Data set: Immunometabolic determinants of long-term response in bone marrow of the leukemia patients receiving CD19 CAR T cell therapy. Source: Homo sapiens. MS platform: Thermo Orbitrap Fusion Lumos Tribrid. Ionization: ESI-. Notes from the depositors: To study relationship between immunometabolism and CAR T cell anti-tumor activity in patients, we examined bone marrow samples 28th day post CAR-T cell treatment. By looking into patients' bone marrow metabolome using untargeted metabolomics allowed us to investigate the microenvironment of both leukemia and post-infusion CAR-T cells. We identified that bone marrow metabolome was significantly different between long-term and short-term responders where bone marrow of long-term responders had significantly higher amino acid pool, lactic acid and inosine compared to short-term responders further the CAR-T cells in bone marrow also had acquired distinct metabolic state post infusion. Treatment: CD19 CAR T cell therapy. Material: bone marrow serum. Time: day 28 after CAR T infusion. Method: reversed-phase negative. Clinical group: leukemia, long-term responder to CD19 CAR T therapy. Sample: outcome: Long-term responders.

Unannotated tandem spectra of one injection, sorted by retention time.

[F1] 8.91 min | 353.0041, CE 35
178.992 100
92.995 98
228.988 88
128.996 76
135.006 74
170.987 71
216.988 66
146.987 63
140.995 61
248.995 58
116.995 57
117.015 52
108.990 48
226.992 47
68.995 46
132.990 45
244.983 45
154.992 44
152.996 44
209.002 44
155.012 43
206.986 43

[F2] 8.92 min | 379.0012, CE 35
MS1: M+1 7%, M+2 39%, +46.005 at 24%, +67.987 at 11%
112.985 100
68.995 69
130.992 25
142.992 17
94.994 15
174.955 13
92.995 11
202.992 11
182.987 11
144.991 11
116.995 9
204.989 8
154.992 8
215.011 8
96.960 7
146.960 7
178.992 7
250.993 7
230.986 6
195.005 6
311.168 6
170.987 6

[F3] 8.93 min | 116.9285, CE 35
99.925 100
116.928 59

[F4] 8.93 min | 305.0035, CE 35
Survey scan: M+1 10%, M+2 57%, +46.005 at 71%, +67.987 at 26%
178.992 100
216.988 85
154.992 64
244.983 52
198.998 28
161.001 28
264.989 28
128.995 27
181.008 26
92.995 25
108.990 24
116.995 24
140.995 22
166.992 19
68.995 18
220.984 18
219.004 16
104.995 16
201.013 14
146.961 11
176.996 10
194.987 10

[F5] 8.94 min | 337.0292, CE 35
96.969 100
193.007 74
173.001 64
116.995 64
213.014 51
228.989 49
78.959 46
166.992 46
248.995 42
232.983 38
256.983 38
112.985 31
154.992 30
92.995 29
68.995 27
204.988 27
132.990 24
190.992 24
152.995 24
182.987 23
108.990 22
140.995 22

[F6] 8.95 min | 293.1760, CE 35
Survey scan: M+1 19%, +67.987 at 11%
221.154 100
236.104 47
220.146 46
71.013 18
192.115 8
177.091 6
205.122 5
293.175 4
92.995 3
116.995 3

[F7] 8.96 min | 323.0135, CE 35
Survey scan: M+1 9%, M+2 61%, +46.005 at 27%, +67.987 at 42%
178.992 100
198.998 80
219.004 43
92.995 38
216.988 30
166.992 22
154.992 18
116.995 18
68.995 15
128.995 15
214.992 14
282.980 13
108.990 12
194.987 12
174.955 10
146.960 10
176.996 10
102.933 10
262.993 10
156.990 8
254.986 8
242.988 7

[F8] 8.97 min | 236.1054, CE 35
101.940 100
102.948 34
145.930 21
58.958 18
57.951 17
177.091 14
44.998 12
236.105 9
192.115 7
56.943 6
148.052 6
146.938 5
92.995 4
88.933 3
87.925 3
100.933 3

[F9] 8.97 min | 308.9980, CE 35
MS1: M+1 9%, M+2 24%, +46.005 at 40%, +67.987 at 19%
204.988 100
90.985 36
154.992 19
224.995 17
80.965 15
116.995 14
92.995 13
68.995 12
240.988 8
182.987 7
200.996 7
152.996 6
132.990 5
130.992 5
170.987 5
108.990 5
228.990 5
248.996 5
96.960 5
135.005 5
180.990 5
63.962 4

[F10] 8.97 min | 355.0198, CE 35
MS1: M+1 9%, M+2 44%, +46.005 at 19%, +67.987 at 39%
210.998 100
190.992 81
231.004 59
228.989 23
140.995 22
178.992 18
92.995 18
251.010 17
68.995 15
108.990 15
116.995 13
206.987 13
112.985 13
204.988 12
154.992 12
274.993 11
294.980 11
170.987 10
128.996 10
266.985 10
226.993 10
254.987 10

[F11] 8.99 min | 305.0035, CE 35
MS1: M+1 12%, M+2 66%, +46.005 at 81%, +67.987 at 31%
154.992 100
216.988 88
178.992 86
244.983 47
140.995 38
116.995 36
92.995 33
128.995 32
181.008 28
161.001 27
220.983 27
264.989 26
108.990 23
166.992 19
192.989 18
201.014 16
68.995 15
132.990 15
104.995 14
146.961 13
224.997 12
197.002 12

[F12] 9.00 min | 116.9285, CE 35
99.925 100
116.928 60

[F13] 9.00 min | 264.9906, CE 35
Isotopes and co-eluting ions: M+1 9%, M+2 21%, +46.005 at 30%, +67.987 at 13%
68.995 100
216.988 76
178.992 75
128.995 54
112.985 51
244.983 41
116.995 40
264.990 35
99.925 30
176.996 21
92.995 19
106.926 19
96.960 17
194.986 15
224.996 15
185.001 15
140.995 14
156.990 14
166.992 13
197.001 13
204.991 12
78.959 12

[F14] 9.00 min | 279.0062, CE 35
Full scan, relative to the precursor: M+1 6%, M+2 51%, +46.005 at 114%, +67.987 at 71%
190.992 100
96.960 52
116.995 51
238.993 49
140.995 45
68.995 44
92.995 41
218.986 36
210.998 31
258.999 28
130.992 26
279.005 24
178.100 22
144.990 19
231.005 19
192.989 17
94.994 14
79.957 14
112.985 13
152.995 13
111.005 13
83.930 12

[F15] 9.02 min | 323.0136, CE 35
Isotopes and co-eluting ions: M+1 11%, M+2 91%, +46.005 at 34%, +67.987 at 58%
178.992 100
198.998 82
216.988 79
92.995 51
219.004 44
166.992 44
116.995 32
282.980 30
154.992 19
254.985 19
78.959 19
214.992 18
68.995 18
108.990 15
102.933 14
192.989 13
262.993 13
242.987 12
128.995 12
239.010 11
174.955 11
146.961 10

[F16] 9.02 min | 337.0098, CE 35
96.969 100
228.989 79
173.001 66
116.995 64
193.007 63
256.983 56
213.013 51
166.992 51
232.983 48
204.988 44
78.959 43
276.989 43
154.992 41
190.992 34
140.995 31
68.995 29
92.995 25
108.990 25
248.995 25
296.996 24
112.985 22
178.992 22

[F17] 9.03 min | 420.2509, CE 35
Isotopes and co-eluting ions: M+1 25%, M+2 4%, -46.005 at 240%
374.244 100
112.985 13
94.994 7
375.247 7
68.995 6
228.989 5
256.983 5
266.985 4
92.995 4
178.992 4
146.987 4
176.997 3
170.987 3
152.996 3

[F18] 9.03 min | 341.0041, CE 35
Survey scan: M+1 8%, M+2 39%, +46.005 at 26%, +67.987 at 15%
216.989 100
236.995 43
92.995 30
166.992 21
116.995 21
102.933 15
128.996 15
68.995 13
204.989 12
112.985 11
194.987 11
254.986 11
170.987 10
108.990 10
132.990 10
164.996 9
142.992 9
232.984 9
252.989 9
140.996 8
280.985 8
154.992 8

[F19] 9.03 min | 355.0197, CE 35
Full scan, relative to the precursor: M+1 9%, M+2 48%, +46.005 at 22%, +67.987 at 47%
210.998 100
190.992 79
231.004 60
154.992 36
132.990 26
92.995 20
140.995 18
228.989 17
108.990 17
178.992 17
68.995 16
266.985 16
251.010 16
170.987 15
198.981 15
112.985 15
254.987 14
116.995 14
206.987 14
204.989 13
226.992 12
218.987 11

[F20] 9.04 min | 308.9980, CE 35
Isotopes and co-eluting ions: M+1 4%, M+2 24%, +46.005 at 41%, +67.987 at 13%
152.084 100
204.988 97
209.154 50
151.039 28
90.985 24
224.995 19
154.992 13
99.008 13
116.995 12
192.988 11
80.965 10
92.995 10
68.995 7
228.989 7
208.109 6
265.179 5
142.992 5
128.996 5
182.987 5
96.960 5
240.989 5
268.984 4

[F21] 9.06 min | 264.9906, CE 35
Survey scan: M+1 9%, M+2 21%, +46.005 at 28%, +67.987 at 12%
178.992 100
68.995 93
216.988 68
128.995 55
112.985 54
244.983 43
116.995 38
264.989 34
96.960 28
99.925 27
68.998 23
106.926 21
116.928 20
130.992 19
224.997 18
132.990 18
156.990 18
166.992 17
108.990 17
176.996 16
92.995 16
204.990 14

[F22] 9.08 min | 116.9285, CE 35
99.925 100
116.928 57

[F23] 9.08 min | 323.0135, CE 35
178.992 100
216.988 79
198.998 75
116.995 62
92.995 55
219.004 55
214.992 27
282.980 26
146.961 26
166.992 25
154.992 19
68.995 19
128.996 19
192.988 19
262.993 18
102.933 18
242.987 16
234.998 16
254.987 15
174.956 14
204.989 13
108.990 13

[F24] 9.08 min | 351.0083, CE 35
178.992 100
226.993 80
206.987 64
140.995 51
216.988 45
246.999 40
116.995 36
166.992 36
128.995 34
194.987 32
92.995 32
108.990 29
198.998 29
214.993 26
244.983 26
186.998 22
187.017 20
266.986 18
154.992 18
250.992 18
132.990 17
267.005 17

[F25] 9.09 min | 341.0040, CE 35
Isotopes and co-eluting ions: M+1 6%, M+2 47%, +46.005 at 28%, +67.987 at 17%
216.988 100
236.995 47
92.995 26
102.933 18
116.995 18
166.992 17
68.995 12
128.996 10
164.996 10
194.987 9
112.985 9
232.983 9
132.990 9
108.990 8
252.989 8
280.983 8
204.988 8
154.992 8
214.992 7
240.990 7
254.985 7
212.996 7

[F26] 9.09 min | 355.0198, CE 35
210.998 100
190.992 86
231.004 77
228.988 35
266.985 30
108.990 27
154.992 23
92.995 21
251.010 21
178.992 21
204.989 21
140.995 20
116.995 18
294.980 17
128.996 14
68.995 14
244.983 13
132.990 13
174.863 12
216.988 11
146.987 11
226.993 11

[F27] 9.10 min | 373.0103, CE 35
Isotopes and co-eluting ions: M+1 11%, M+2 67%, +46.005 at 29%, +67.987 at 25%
228.988 100
248.995 61
178.992 34
216.989 28
92.995 25
112.985 24
128.996 23
116.995 22
264.989 21
108.990 20
269.001 20
68.995 20
244.983 19
164.996 18
206.987 18
292.984 17
154.992 17
83.930 16
266.985 15
198.998 14
140.995 14
116.928 14

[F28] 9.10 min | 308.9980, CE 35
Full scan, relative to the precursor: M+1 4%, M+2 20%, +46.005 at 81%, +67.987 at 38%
204.988 100
224.995 23
99.008 13
154.992 12
116.995 12
92.995 10
152.084 10
240.989 9
68.995 9
200.996 7
90.985 6
180.989 6
192.988 6
182.987 5
248.995 5
202.991 5
268.984 5
146.987 4
288.989 4
120.990 4
209.154 4
228.991 4

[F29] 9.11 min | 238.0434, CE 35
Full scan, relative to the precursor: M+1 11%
68.025 100
96.960 19

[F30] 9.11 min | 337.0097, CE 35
116.995 100
96.969 94
228.989 87
166.992 81
193.007 70
256.983 65
92.995 60
204.988 53
232.983 53
173.001 51
248.995 51
154.992 49
190.992 44
78.959 42
213.013 40
276.989 39
186.998 33
296.996 32
140.995 31
108.990 30
178.992 26
152.995 24

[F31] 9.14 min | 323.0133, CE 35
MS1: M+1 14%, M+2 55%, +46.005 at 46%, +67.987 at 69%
178.992 100
198.998 84
216.988 71
92.995 66
219.004 52
282.980 41
78.959 40
116.995 38
96.969 27
146.960 26
174.955 25
254.985 25
166.992 23
214.992 21
192.989 20
68.995 20
154.992 19
234.998 17
262.993 17
102.933 16
239.010 14
242.987 14

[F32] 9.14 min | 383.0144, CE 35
238.993 100
190.992 74
218.987 71
210.998 57
258.999 53
116.995 53
256.983 44
178.992 44
228.988 40
262.993 38
214.992 38
92.995 33
140.995 32
206.987 32
108.990 31
234.998 30
152.996 29
282.998 28
112.985 28
266.985 27
128.996 27
132.990 27

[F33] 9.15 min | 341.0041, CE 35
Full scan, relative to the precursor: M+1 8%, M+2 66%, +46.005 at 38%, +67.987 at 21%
216.988 100
236.995 50
92.995 31
102.933 29
166.992 19
116.995 17
68.995 17
204.988 15
252.989 13
192.989 10
142.992 10
257.001 9
104.995 9
232.983 9
112.985 9
214.992 9
118.894 9
170.987 9
280.983 8
132.990 8
300.989 8
128.996 8

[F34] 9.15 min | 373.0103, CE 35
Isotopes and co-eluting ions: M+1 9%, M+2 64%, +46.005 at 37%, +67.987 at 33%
228.988 100
248.994 61
178.992 27
269.001 24
216.988 23
292.984 17
154.992 15
128.996 15
92.995 15
264.989 15
116.995 14
68.995 14
83.930 13
266.985 13
226.992 13
198.998 12
182.987 12
108.990 12
87.008 11
170.987 11
112.985 11
272.978 11

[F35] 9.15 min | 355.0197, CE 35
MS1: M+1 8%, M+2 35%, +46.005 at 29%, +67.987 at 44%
210.998 100
190.992 81
231.004 68
228.988 42
266.985 36
154.992 26
178.992 22
68.995 20
204.988 20
251.010 19
92.995 19
216.988 19
116.995 18
220.983 18
140.995 18
294.980 18
108.990 16
244.983 14
254.987 13
174.863 13
274.993 12
226.992 12

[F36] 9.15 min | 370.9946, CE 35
216.988 100
170.987 91
152.996 89
178.992 76
92.995 69
116.995 68
128.996 67
266.985 58
146.987 56
68.995 53
214.993 51
154.992 51
166.992 50
108.990 47
226.992 45
194.987 43
244.983 42
206.987 40
264.989 40
142.992 40
135.006 37
130.992 35

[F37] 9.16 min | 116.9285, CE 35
99.925 100
116.928 57

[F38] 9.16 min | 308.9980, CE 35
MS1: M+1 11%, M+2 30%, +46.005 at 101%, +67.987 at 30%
204.989 100
224.995 24
154.992 16
240.989 13
92.995 13
68.995 12
116.995 10
108.990 8
268.984 8
96.960 7
128.996 7
152.084 7
152.996 6
134.987 5
202.992 5
132.990 5
146.987 5
173.002 4
288.991 4
228.988 4
180.989 4
200.996 4

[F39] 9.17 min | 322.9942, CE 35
78.959 100
96.969 49
178.992 33
198.998 26
216.989 17
219.004 16
92.995 13
166.992 12
116.995 11
282.980 7
146.960 7
214.992 7
174.955 7
68.995 7
154.992 6
254.985 6
242.987 6
192.989 5
234.998 5
128.995 5
194.986 5
282.998 5

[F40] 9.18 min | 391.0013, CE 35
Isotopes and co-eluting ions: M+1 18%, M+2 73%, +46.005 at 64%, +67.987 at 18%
266.985 100
216.988 99
112.985 81
92.995 69
68.995 61
174.955 60
144.991 57
170.986 54
178.992 52
128.996 45
146.987 45
162.998 44
116.995 39
182.987 38
154.992 36
108.990 35
262.992 35
234.998 34
142.992 32
166.992 32
214.992 31
244.983 30

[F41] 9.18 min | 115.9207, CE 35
99.925 100
115.920 55
41.998 5

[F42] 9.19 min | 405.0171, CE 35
240.989 100
260.995 58
112.985 34
281.001 33
92.995 27
68.995 23
228.989 21
324.989 19
146.987 18
254.986 17
190.992 17
116.995 17
304.984 16
108.990 16
218.987 16
128.996 15
186.998 15
276.989 15
256.983 15
154.992 14
182.987 14
284.996 14

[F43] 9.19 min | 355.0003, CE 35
210.998 100
231.004 77
190.992 75
228.988 45
266.985 42
116.995 24
216.988 23
92.995 22
154.992 22
108.990 21
68.995 21
178.992 21
294.980 19
140.995 19
174.863 17
204.989 17
251.010 17
314.986 16
206.987 16
274.993 15
244.983 14
226.992 14

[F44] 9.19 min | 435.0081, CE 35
152.995 100
112.985 47
240.988 43
268.983 43
290.985 38
68.995 35
92.995 35
170.987 30
94.994 28
78.959 27
266.986 21
146.987 21
288.989 20
238.992 20
208.983 19
258.998 18
128.996 18
182.987 18
270.999 18
202.992 17
166.992 17
178.992 16

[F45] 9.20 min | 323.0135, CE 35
78.959 100
96.969 47
178.992 11
198.998 6
216.988 6
92.995 5
219.004 5
146.960 3

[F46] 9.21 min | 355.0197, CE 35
210.998 100
231.004 84
190.992 77
266.985 50
228.989 48
251.010 29
186.998 24
154.992 24
92.995 24
294.980 23
216.988 22
140.995 20
116.995 19
204.988 19
178.992 18
226.992 18
108.990 17
174.863 17
68.995 15
244.983 15
314.986 14
246.998 14

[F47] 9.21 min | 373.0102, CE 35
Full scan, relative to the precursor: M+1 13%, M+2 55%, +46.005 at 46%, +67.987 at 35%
228.989 100
248.995 57
216.989 23
269.002 21
264.989 18
178.992 18
266.986 16
92.995 16
108.990 14
292.984 14
112.985 12
206.987 11
198.998 11
116.995 11
226.993 10
154.992 10
68.995 9
142.992 9
170.987 9
272.979 9
244.984 9
312.990 8

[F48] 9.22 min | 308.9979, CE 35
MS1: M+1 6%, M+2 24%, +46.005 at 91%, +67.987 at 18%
204.988 100
224.995 20
92.995 15
154.992 11
240.988 11
116.995 10
68.995 7
268.984 6
182.987 6
194.987 6
96.959 5
104.953 5
228.990 4
288.990 4
54.988 4
248.996 4
202.992 4
130.992 4
180.989 3
87.008 3
236.885 3
244.221 3

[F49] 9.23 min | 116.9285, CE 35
99.925 100
116.928 58

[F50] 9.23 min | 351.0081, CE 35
178.992 100
206.986 96
226.993 83
246.999 50
140.995 47
198.998 43
216.988 43
116.995 39
59.013 36
166.992 34
154.992 34
92.995 34
194.987 30
244.983 29
214.992 28
187.017 27
108.990 26
204.989 25
128.995 24
250.992 23
202.992 22
132.990 20

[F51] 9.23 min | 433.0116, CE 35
152.995 100
78.959 29
240.989 12
229.008 12
288.990 11
268.983 11
116.928 10
256.983 9
112.985 7
249.014 7
68.995 6
228.988 6
264.989 6
278.985 6
170.987 6
128.996 6
306.981 5
269.020 5
308.995 5
108.990 5
178.992 4
216.988 4

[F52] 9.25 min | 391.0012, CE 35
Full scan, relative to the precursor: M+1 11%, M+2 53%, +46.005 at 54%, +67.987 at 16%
266.985 100
216.988 89
92.995 57
116.995 57
174.955 50
170.987 45
112.985 44
68.995 44
244.983 43
154.992 42
264.989 40
182.987 40
214.992 39
128.996 32
146.961 30
282.999 30
242.987 30
186.998 30
132.990 30
286.992 30
166.992 29
146.987 29

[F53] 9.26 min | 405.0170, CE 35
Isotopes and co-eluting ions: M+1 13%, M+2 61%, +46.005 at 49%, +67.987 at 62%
240.988 100
260.994 57
281.001 38
112.985 26
278.985 25
68.995 23
190.991 19
92.995 18
276.989 17
256.983 17
146.987 16
108.990 16
154.992 16
166.992 15
324.990 15
182.987 14
228.988 14
238.993 14
304.983 14
301.008 13
218.986 13
116.995 13

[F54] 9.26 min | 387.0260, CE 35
222.998 100
243.004 73
202.992 47
263.010 45
216.988 34
136.894 26
240.988 24
306.980 21
166.992 17
278.985 16
108.990 15
92.995 15
68.995 15
283.016 15
112.985 14
266.987 14
116.995 13
326.986 12
194.987 11
286.993 11
204.988 11
238.992 11

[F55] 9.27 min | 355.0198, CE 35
210.998 100
231.004 74
190.992 72
228.988 38
266.985 28
251.010 23
116.995 17
294.980 17
314.987 16
154.992 16
204.989 15
92.995 15
174.863 14
274.993 14
68.995 13
108.990 13
140.995 12
244.984 12
216.988 12
59.013 12
178.992 12
206.987 11

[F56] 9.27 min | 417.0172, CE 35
252.989 100
272.995 100
112.985 82
268.983 80
92.995 76
216.988 74
152.996 64
68.995 64
178.992 63
240.989 62
290.986 60
170.987 59
108.990 58
248.995 56
293.002 54
250.993 53
288.989 53
228.989 52
116.995 52
222.998 49
316.984 48
296.978 45

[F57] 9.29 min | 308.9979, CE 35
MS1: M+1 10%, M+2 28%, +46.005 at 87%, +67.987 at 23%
204.988 100
224.995 20
154.992 15
92.995 13
240.988 12
116.995 12
202.992 9
182.986 9
68.995 9
268.983 8
288.991 6
200.996 5
269.002 5
108.990 5
130.992 5
94.994 4
228.989 4
152.996 4
308.997 4
173.002 4
96.960 4
128.996 4

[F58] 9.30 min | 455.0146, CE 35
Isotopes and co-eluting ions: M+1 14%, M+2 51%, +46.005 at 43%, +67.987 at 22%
112.985 100
290.985 89
240.988 70
68.995 59
268.983 45
310.992 43
170.986 41
94.994 40
116.928 39
278.986 36
152.996 34
286.993 33
266.987 33
258.997 31
190.993 30
246.999 30
326.986 27
136.894 27
154.992 26
92.995 26
206.987 26
306.980 25

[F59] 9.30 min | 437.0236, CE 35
272.994 100
252.989 69
112.985 67
240.988 53
293.001 49
170.987 46
216.989 44
290.986 42
68.995 41
266.986 37
152.996 33
92.995 30
313.008 30
178.992 30
250.993 29
94.994 29
288.989 28
116.928 28
356.996 28
202.992 27
146.987 25
316.984 25

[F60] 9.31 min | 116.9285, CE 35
99.925 100
116.928 61
